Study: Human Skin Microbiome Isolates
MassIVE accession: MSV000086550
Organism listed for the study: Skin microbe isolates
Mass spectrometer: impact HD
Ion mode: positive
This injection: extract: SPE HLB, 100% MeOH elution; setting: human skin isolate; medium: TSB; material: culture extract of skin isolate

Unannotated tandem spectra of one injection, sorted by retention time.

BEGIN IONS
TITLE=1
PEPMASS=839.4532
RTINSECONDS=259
169.1111 23
227.0850 23
263.1258 18
296.1832 8
310.1273 16
340.1769 13
342.1710 11
360.1825 21
381.2050 30
409.2014 92
410.2049 19
455.2612 14
480.2783 24
489.2345 29
490.2368 7
508.2732 100
509.2767 27
583.3236 55
584.3256 19
607.3444 38
608.3470 15
809.4223 13
END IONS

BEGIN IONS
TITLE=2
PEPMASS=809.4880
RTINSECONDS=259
70.0294 4
120.0528 4
169.1104 4
183.1290 3
189.0658 7
211.1249 3
217.1138 4
245.1122 6
263.1250 5
279.1562 3
342.1716 7
360.1826 15
376.2143 12
473.2715 100
474.2741 29
475.2775 6
572.3405 4
573.3453 3
638.3524 4
751.4383 5
END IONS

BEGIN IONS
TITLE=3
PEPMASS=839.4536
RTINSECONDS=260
169.1108 26
189.0661 9
227.0854 26
263.1263 17
296.1843 11
310.1284 19
340.1758 15
342.1698 9
360.1808 19
381.2054 39
409.2016 93
410.2040 20
455.2605 15
480.2778 24
489.2333 30
508.2733 100
509.2757 29
583.3220 58
584.3252 21
607.3435 45
608.3458 14
809.4227 13
END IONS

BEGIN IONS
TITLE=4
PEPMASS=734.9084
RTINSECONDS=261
70.0293 4
86.0268 6
86.0632 13
120.0528 7
171.0545 4
183.1277 4
189.0661 100
190.0686 10
211.1256 6
227.0858 7
229.1369 3
231.1524 6
263.1256 5
284.1120 3
318.1335 4
488.2451 4
573.3371 4
583.3215 7
584.3276 3
601.3337 4
652.4052 5
680.3995 10
END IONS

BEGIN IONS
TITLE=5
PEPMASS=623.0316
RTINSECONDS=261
86.0267 8
86.0634 7
120.0522 6
143.0922 6
171.0539 9
189.0662 44
273.1200 7
289.9304 9
318.1329 8
331.9429 13
351.9495 10
393.9633 24
413.9702 15
415.9652 15
455.9828 23
457.9775 6
475.9899 22
477.9855 37
540.0039 100
541.0070 10
558.0145 34
623.0318 96
END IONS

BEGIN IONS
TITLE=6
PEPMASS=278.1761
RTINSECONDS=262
91.0220 42
105.0395 52
115.0251 13
117.0410 62
129.0423 22
155.0612 33
178.0560 34
179.0638 34
190.0569 7
191.0648 100
192.0699 30
193.0793 16
203.0660 34
204.0728 33
205.0811 52
206.0844 9
217.0827 13
218.0904 65
219.0934 10
233.1149 66
234.1183 11
278.1758 31
END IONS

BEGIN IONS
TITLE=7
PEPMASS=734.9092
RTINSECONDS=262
70.0293 5
86.0269 7
86.0633 17
120.0525 8
171.0549 4
183.1285 7
188.0826 5
189.0660 100
190.0688 10
200.0722 4
211.1255 8
227.0857 7
229.1371 5
231.1530 13
263.1246 8
313.1632 5
441.3018 4
461.2632 4
567.3158 4
573.3388 5
652.4033 5
680.3996 9
END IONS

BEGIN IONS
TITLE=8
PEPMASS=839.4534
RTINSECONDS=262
169.1105 27
189.0661 15
227.0855 23
263.1248 25
310.1288 18
340.1749 15
342.1699 13
360.1827 33
381.2054 36
409.2012 93
410.2040 22
437.1992 11
455.2593 15
480.2755 25
489.2325 24
508.2725 100
509.2766 28
583.3223 55
584.3239 22
607.3441 42
608.3490 14
809.4221 12
END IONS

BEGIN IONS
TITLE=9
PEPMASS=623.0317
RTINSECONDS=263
86.0275 7
86.0632 6
171.0538 8
183.1280 6
189.0661 37
273.1201 11
289.9304 7
301.1173 7
318.1329 7
331.9429 12
351.9506 8
393.9621 21
413.9698 13
415.9660 14
455.9823 19
457.9778 6
475.9893 21
477.9850 37
540.0035 100
541.0061 11
558.0145 31
623.0319 96
END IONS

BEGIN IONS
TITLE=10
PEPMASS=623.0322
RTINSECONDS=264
86.0634 6
171.0539 7
183.1280 6
189.0662 35
211.1257 6
273.1202 11
289.9313 6
301.1167 6
318.1328 6
331.9434 13
351.9516 10
393.9634 21
413.9706 14
415.9674 13
455.9820 19
457.9798 6
475.9897 24
477.9855 37
540.0038 100
541.0062 10
558.0148 33
623.0314 94
END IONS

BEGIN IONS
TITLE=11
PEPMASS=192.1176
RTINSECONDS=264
77.0042 3
79.0203 13
103.0237 25
105.0399 100
106.0445 4
END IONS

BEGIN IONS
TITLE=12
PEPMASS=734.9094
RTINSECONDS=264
70.0292 8
86.0270 8
86.0638 21
120.0522 8
129.0753 5
155.0561 5
171.0542 7
183.1279 8
188.0822 5
189.0662 100
190.0691 11
211.1244 9
227.0843 7
229.1368 6
231.1530 15
263.1241 9
313.1644 8
441.3020 6
573.3358 5
601.3333 5
652.3987 5
680.4003 7
END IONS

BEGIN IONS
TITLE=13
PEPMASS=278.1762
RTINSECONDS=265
91.0219 50
105.0396 53
115.0254 15
117.0411 64
129.0427 22
141.0436 10
155.0614 37
178.0556 30
179.0633 36
191.0646 100
192.0703 27
193.0795 15
203.0660 34
204.0731 36
205.0811 55
206.0849 9
217.0828 13
218.0902 65
219.0932 12
233.1152 59
234.1183 11
278.1761 26
END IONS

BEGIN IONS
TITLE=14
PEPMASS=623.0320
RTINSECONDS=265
171.0532 6
189.0660 28
229.1369 5
273.1203 5
287.9346 5
289.9305 8
318.1325 5
331.9423 12
351.9492 10
373.9563 5
393.9630 25
395.9581 4
413.9698 15
415.9659 14
455.9822 19
457.9773 6
475.9886 22
477.9848 38
540.0039 100
541.0048 10
558.0149 30
623.0312 95
END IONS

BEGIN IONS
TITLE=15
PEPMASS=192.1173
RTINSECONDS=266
77.0026 5
79.0201 16
81.0355 5
91.0230 4
93.0372 4
103.0238 20
105.0395 100
106.0426 8
151.0625 5
189.0484 3
END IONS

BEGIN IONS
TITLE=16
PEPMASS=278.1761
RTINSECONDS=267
91.0218 46
105.0395 58
115.0250 16
117.0411 63
129.0425 25
141.0441 10
155.0612 35
178.0557 34
179.0630 36
191.0646 100
192.0704 27
193.0797 14
203.0656 36
204.0732 34
205.0810 52
206.0849 9
217.0823 14
218.0902 66
219.0935 13
233.1149 61
234.1190 10
278.1760 25
END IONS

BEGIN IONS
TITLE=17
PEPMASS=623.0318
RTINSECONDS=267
86.0268 6
86.0634 5
120.0520 5
171.0542 7
189.0659 34
269.9222 4
289.9299 7
318.1334 5
331.9429 13
351.9503 8
393.9630 23
395.9588 5
413.9700 13
415.9658 13
455.9827 19
457.9783 6
475.9889 22
477.9845 38
540.0033 100
541.0059 9
558.0154 32
623.0315 94
END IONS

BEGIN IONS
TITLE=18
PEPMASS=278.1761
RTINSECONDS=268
91.0219 52
105.0396 61
115.0251 17
117.0413 64
129.0427 24
141.0442 9
155.0612 36
178.0558 37
179.0631 32
191.0647 100
192.0699 29
193.0788 16
203.0656 39
204.0729 33
205.0811 55
206.0849 10
217.0827 15
218.0906 68
219.0941 13
233.1154 64
234.1183 10
278.1760 25
END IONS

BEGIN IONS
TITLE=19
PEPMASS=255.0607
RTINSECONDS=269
154.0407 22
181.0545 100
182.0573 13
209.0516 49
210.0551 5
227.0636 78
228.0672 10
END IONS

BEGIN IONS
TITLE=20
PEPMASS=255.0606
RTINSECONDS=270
154.0407 22
155.0419 4
181.0543 100
182.0565 14
209.0520 42
210.0543 5
227.0637 67
228.0663 9
END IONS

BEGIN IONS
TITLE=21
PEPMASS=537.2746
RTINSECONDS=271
70.0288 42
84.0473 25
86.0626 16
110.0414 14
115.0569 17
116.0412 17
120.0522 37
127.0588 15
129.0755 49
136.0494 28
155.0571 16
169.1107 45
171.0533 18
197.1075 18
217.1149 16
226.1380 21
240.1165 14
245.1117 19
263.1234 100
264.1266 15
389.1761 18
535.3222 35
END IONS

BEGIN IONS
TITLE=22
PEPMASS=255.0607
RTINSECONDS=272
154.0407 21
155.0400 6
181.0544 100
182.0569 12
209.0517 42
210.0556 7
227.0638 73
228.0666 10
END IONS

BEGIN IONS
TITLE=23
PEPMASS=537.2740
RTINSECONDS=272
70.0296 23
84.0470 27
86.0632 15
110.0429 11
115.0580 15
116.0421 16
120.0522 29
129.0752 60
136.0487 20
143.0919 12
166.0635 14
169.1110 31
181.0763 14
197.1073 18
217.1153 20
226.1375 29
245.1118 12
263.1229 100
326.1583 14
389.1794 12
535.2867 15
535.3190 29
END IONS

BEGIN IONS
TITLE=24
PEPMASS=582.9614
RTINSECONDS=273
70.0293 28
84.0470 14
86.0637 18
102.0246 10
110.0422 27
120.0525 23
127.0582 15
129.0753 29
136.0496 12
155.0600 15
166.0624 13
169.1109 26
189.0655 15
197.1084 20
217.1143 16
226.1380 22
229.1382 17
263.1242 100
264.1259 16
266.1468 12
395.1958 11
581.3641 18
END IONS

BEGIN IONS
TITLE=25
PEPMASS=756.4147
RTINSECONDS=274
70.0287 17
86.0631 40
120.0524 79
129.0748 35
155.0573 14
183.1267 12
189.0665 16
229.1374 14
242.1702 11
261.1386 12
263.1240 50
279.1045 14
307.1005 53
360.1826 100
361.1856 21
376.1814 19
392.1937 14
420.1882 40
476.2691 18
546.8154 13
604.3660 17
756.4147 84
END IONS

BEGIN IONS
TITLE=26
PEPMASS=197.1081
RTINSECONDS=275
70.0294 42
72.0461 24
91.0229 5
93.0374 5
98.0279 47
98.9438 11
100.0432 10
107.0557 6
124.0837 42
126.0521 6
130.9731 7
141.1126 17
148.9859 7
149.0839 5
150.9452 7
153.0431 12
154.0486 100
155.0500 8
169.0719 5
169.1113 29
180.0802 5
197.1085 22
END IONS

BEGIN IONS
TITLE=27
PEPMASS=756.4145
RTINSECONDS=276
70.0293 13
86.0633 32
120.0522 49
129.0744 18
155.0571 17
171.0546 11
183.1288 11
189.0648 11
211.1244 9
229.1376 10
244.1140 9
263.1240 47
264.1274 9
307.0975 31
360.1821 100
361.1868 31
376.1779 19
420.1864 17
476.2725 10
604.3641 9
754.4501 9
756.4129 40
END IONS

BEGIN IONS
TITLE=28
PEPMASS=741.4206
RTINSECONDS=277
70.0297 4
86.0633 4
120.0529 3
129.0750 4
183.1277 5
211.1259 5
227.1003 13
231.1528 5
255.0977 58
256.1005 9
263.1241 4
283.0943 100
284.0980 18
380.1522 80
381.1556 24
382.1583 3
465.2453 8
466.2506 3
493.2401 18
494.2438 8
606.3313 3
END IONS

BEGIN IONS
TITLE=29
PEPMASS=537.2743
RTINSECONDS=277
70.0293 36
84.0467 20
86.0630 15
110.0415 16
116.0420 13
120.0524 27
129.0749 29
136.0493 24
143.0924 15
155.0599 12
169.1107 39
181.0765 13
197.1076 22
217.1155 19
226.1368 33
240.1195 14
245.1128 18
263.1232 100
264.1289 15
326.1595 14
535.2872 12
535.3229 35
END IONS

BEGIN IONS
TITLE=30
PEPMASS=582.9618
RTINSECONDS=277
70.0297 25
86.0637 41
110.0421 30
120.0522 100
129.0751 20
136.0493 16
143.0552 11
166.0623 18
169.1103 28
197.1085 14
217.1145 11
226.1009 12
226.1393 24
263.1241 92
264.1272 18
266.1475 15
279.1559 13
289.0881 12
307.0983 43
326.1616 12
580.3499 13
581.3630 11
END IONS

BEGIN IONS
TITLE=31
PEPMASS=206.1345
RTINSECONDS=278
79.0199 10
103.0231 18
105.0396 100
106.0435 6
118.0357 4
END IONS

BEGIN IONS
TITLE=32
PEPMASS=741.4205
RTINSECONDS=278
70.0291 6
86.0639 4
120.0524 7
129.0758 6
155.0575 6
171.0540 6
183.1282 9
189.0675 3
211.1252 7
227.1001 11
229.1356 6
231.1522 4
255.0974 44
256.1003 6
263.1241 10
283.0942 100
284.0981 17
380.1522 87
381.1549 23
465.2455 11
493.2397 21
494.2453 7
END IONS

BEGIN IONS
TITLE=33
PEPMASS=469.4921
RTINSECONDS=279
70.0294 69
84.0118 20
84.0463 47
86.0644 17
102.0248 18
110.0414 71
115.0585 40
120.0529 55
129.0746 100
136.0496 59
155.0592 23
169.1100 47
211.1263 17
217.1157 19
226.1376 34
231.1081 44
254.1325 35
261.1053 20
263.1232 51
266.1446 27
467.2599 18
467.3052 19
END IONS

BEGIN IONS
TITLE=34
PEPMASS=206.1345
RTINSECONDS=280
79.0199 11
103.0235 17
105.0396 100
106.0429 6
END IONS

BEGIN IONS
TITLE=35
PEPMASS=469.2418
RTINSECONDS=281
70.0292 58
84.0479 43
86.0628 19
110.0415 48
115.0590 23
116.0407 18
120.0522 48
129.0744 62
136.0491 71
155.0568 19
166.0631 26
169.1092 30
211.1264 27
217.1160 23
226.1368 55
231.1066 32
263.1233 100
266.1481 34
377.1885 18
389.2076 22
466.3089 23
467.2570 19
END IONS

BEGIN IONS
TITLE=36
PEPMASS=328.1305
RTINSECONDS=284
152.0464 28
167.0371 21
180.0439 20
185.0500 56
186.0509 8
195.0342 13
208.0799 14
213.0466 29
215.0923 13
227.0901 12
238.0929 54
239.0987 17
245.1020 22
257.1020 17
259.0989 35
268.1063 67
269.1091 10
275.1139 16
280.1318 9
289.1134 17
298.1181 100
299.1198 8
END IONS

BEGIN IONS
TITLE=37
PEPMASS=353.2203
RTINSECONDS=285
84.0479 8
110.0398 6
117.0393 6
119.0560 7
120.0517 6
121.0731 6
145.0736 7
157.0779 7
175.0912 6
179.0842 6
183.0570 11
185.1107 14
188.0613 14
193.0773 6
203.0870 22
235.1516 17
259.1537 39
260.1595 8
270.1717 14
335.2084 18
351.2015 24
353.2204 100
END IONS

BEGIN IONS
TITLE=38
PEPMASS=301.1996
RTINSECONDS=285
73.9893 12
81.0351 14
84.0478 12
85.0679 8
87.0223 40
88.0062 20
91.0209 9
95.0538 59
98.9762 10
102.0608 5
107.0556 5
109.0711 17
110.0428 9
116.0051 37
120.0511 8
133.0340 100
134.0342 7
151.1235 12
186.1637 64
187.1676 5
242.1646 5
284.1729 5
END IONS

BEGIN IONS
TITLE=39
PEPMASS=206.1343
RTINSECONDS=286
79.0188 6
82.0304 3
82.9462 3
95.0557 4
103.0242 12
105.0388 100
106.0425 6
110.0411 5
115.0247 8
117.0273 5
118.0368 18
132.0563 3
137.0439 4
138.1007 5
142.0374 4
143.0497 8
144.0566 5
146.0352 11
170.0384 4
190.9782 6
END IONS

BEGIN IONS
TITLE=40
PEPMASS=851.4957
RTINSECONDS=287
70.0288 15
86.0636 29
169.1104 58
171.0534 11
183.1284 30
189.0670 11
197.1083 13
211.1251 36
231.1535 59
263.1230 12
310.2022 10
324.2201 15
338.1241 34
341.1745 14
360.1823 13
409.2016 56
437.1969 100
438.2008 29
441.3003 47
550.2863 32
551.2847 15
607.3054 17
END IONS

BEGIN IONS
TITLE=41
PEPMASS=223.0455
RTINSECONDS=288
151.0000 7
164.9623 3
169.0125 7
180.9571 3
188.9987 4
190.9802 62
191.9814 11
192.9784 7
196.9563 5
207.0127 64
208.0145 10
208.9923 100
209.9930 14
210.9897 12
214.9677 5
END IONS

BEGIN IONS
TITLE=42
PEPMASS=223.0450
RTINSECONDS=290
73.0113 8
91.0244 5
130.9730 4
132.9897 4
150.9991 12
169.0104 7
178.9431 4
180.9614 3
190.9801 70
191.9800 12
192.9771 8
196.9545 6
198.9695 3
207.0125 55
208.0138 11
208.9927 100
209.9928 16
210.9901 9
214.9685 6
END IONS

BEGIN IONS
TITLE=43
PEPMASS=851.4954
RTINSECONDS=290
70.0289 24
86.0638 31
169.1114 61
183.1287 22
189.0663 12
197.1082 17
211.1257 27
231.1526 65
263.1246 22
324.2190 22
338.1238 46
341.1716 16
360.1809 20
409.2002 49
437.1953 100
438.2019 25
441.2997 36
461.2610 12
550.2845 36
607.3093 17
615.8715 12
631.3383 13
END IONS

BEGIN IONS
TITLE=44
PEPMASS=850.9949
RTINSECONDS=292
70.0288 13
86.0635 35
169.1107 55
183.1286 23
189.0662 15
197.1099 17
211.1249 33
231.1532 53
244.1146 14
263.1241 15
324.2181 19
338.1244 53
341.1711 17
360.1818 16
409.2021 56
410.2036 14
437.1963 100
438.1974 23
441.3003 46
550.2849 38
551.2931 13
607.3091 20
END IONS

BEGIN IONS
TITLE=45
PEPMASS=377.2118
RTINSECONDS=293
70.0293 3
84.0472 5
86.0637 2
104.0222 2
110.0408 8
113.0310 16
116.0405 2
120.0528 6
129.0745 7
130.0390 2
133.0735 1
136.0486 2
145.0747 2
155.0565 2
197.1085 2
211.1256 2
223.1347 1
226.1397 2
251.1286 2
375.1407 1
375.1959 6
377.2107 100
END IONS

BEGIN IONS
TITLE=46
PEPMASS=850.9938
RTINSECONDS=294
70.0294 19
86.0628 25
120.0520 15
155.0526 16
169.1107 59
183.1275 36
211.1254 27
231.1537 81
263.1260 23
324.2213 21
338.1235 45
341.1756 19
360.1825 20
409.1991 42
410.1997 15
437.1970 100
438.2024 35
441.3021 45
550.2850 52
551.2850 15
607.3091 19
630.8397 25
END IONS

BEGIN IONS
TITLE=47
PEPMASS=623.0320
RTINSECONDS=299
269.9217 5
287.9340 4
289.9295 7
290.9140 4
291.9246 5
311.9359 4
331.9425 13
333.9377 5
351.9507 10
353.9474 5
393.9625 21
395.9583 4
413.9695 16
415.9659 14
455.9819 20
457.9774 6
475.9891 23
477.9844 37
540.0036 100
541.0052 9
558.0143 34
623.0314 96
END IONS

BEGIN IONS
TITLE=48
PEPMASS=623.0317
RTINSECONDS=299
125.9640 4
287.9342 4
289.9303 6
331.9425 12
333.9400 4
351.9504 7
353.9445 4
393.9627 22
395.9589 4
413.9698 12
415.9663 13
455.9820 20
457.9778 6
475.9884 23
477.9848 37
478.9847 4
540.0032 100
541.0067 8
558.0145 33
623.0310 97
END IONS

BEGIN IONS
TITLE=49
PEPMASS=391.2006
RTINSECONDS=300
70.0300 6
84.0478 7
86.0629 7
115.0574 8
119.0584 5
120.0528 11
129.0747 9
133.0383 5
136.0499 7
145.0762 5
147.0902 5
152.0535 6
155.0548 5
157.0747 4
177.0491 5
197.1096 10
235.0987 5
250.0976 5
258.1391 5
265.1309 5
389.2115 98
391.2010 100
END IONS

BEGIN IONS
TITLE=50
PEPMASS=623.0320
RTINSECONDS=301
269.9229 6
287.9346 5
289.9304 8
290.9136 6
291.9248 5
329.9474 5
331.9428 14
333.9389 6
351.9523 11
353.9471 5
373.9546 5
393.9627 27
413.9698 16
415.9664 14
455.9815 22
457.9775 8
475.9888 25
477.9854 41
540.0035 100
541.0064 11
558.0145 33
623.0315 87
END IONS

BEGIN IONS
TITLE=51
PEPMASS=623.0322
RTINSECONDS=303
125.9639 4
247.9163 4
269.9225 5
287.9359 5
289.9299 8
291.9245 4
331.9431 13
333.9384 4
351.9504 10
353.9467 5
373.9552 5
393.9633 23
413.9709 14
415.9662 14
455.9826 19
457.9785 6
475.9894 26
477.9857 38
540.0037 100
541.0051 9
558.0149 32
623.0317 85
END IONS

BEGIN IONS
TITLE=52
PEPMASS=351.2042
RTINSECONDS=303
86.0267 22
91.0220 7
105.0403 7
117.0402 19
119.0568 54
120.0512 7
126.0633 7
129.0441 7
135.0535 8
137.0315 6
145.0758 100
156.0568 8
161.0737 7
166.0404 7
175.0915 7
183.1014 7
184.0544 21
185.1099 10
231.0738 6
295.2141 14
349.1857 23
351.2031 36
END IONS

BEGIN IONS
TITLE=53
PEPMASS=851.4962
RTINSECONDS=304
86.0634 21
120.0530 12
169.1100 62
183.1286 26
211.1261 32
231.1534 51
244.1142 13
263.1273 11
324.2208 18
338.1233 34
341.1715 17
360.1856 16
397.2317 11
409.2001 45
410.2045 14
437.1968 100
438.1986 28
441.3005 39
442.3086 13
550.2852 28
607.3131 14
630.8357 11
END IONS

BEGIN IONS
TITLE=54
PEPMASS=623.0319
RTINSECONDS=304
125.9640 5
269.9228 5
287.9343 4
289.9307 9
290.9143 5
291.9263 5
331.9430 14
351.9502 9
353.9463 5
373.9554 5
393.9631 25
395.9594 5
413.9702 17
415.9654 16
455.9831 20
457.9798 6
475.9892 24
477.9850 39
540.0040 100
541.0054 8
558.0149 32
623.0317 82
END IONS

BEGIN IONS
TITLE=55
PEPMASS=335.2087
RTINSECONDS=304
70.0294 3
81.0350 2
86.0638 5
95.0553 2
105.0383 4
110.0415 5
120.0511 4
121.0672 2
128.0338 3
129.0729 3
133.0735 2
135.0541 2
135.0896 3
136.0474 3
188.1234 3
234.1328 4
251.2219 2
317.1991 6
318.2017 4
333.1575 17
333.1930 12
335.2087 100
END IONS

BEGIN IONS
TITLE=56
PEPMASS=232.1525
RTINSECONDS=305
70.0274 3
86.0268 5
91.0214 21
98.0289 16
105.0397 4
115.0246 4
117.0415 12
119.0572 100
120.0603 8
126.0631 5
232.1523 24
END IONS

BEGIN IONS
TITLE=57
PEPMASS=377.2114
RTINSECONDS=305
70.0298 3
84.0471 5
86.0272 3
110.0415 4
112.0457 4
115.0590 3
119.0573 9
120.0528 10
127.0601 3
129.0751 8
130.9774 3
136.0515 3
145.0757 8
185.1114 6
231.1017 3
234.1315 3
270.1685 4
292.1526 13
293.1517 3
375.2018 7
375.2385 3
377.2111 100
END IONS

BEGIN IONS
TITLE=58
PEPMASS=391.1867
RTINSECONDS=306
154.9916 6
165.0670 3
195.0274 4
195.0629 4
211.0596 35
212.0642 5
227.0552 8
303.0902 3
318.1162 14
319.1199 3
335.1209 24
336.1236 4
359.1584 56
360.1614 15
374.1815 99
375.1858 30
376.1839 8
389.2112 15
391.1855 100
END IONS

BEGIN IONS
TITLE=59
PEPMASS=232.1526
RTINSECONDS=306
70.0283 4
86.0279 4
91.0216 21
98.0288 16
104.0283 3
105.0390 5
117.0416 8
119.0571 100
120.0603 10
126.0630 9
232.1519 25
END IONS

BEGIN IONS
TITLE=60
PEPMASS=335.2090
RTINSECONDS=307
70.0309 4
86.0612 3
91.0200 4
105.0429 2
110.0416 8
121.0370 4
130.9743 3
166.0700 3
205.0768 3
207.0889 3
220.1157 4
263.1411 2
271.0956 3
296.2460 3
317.1992 6
333.1512 8
333.1922 11
335.2074 100
END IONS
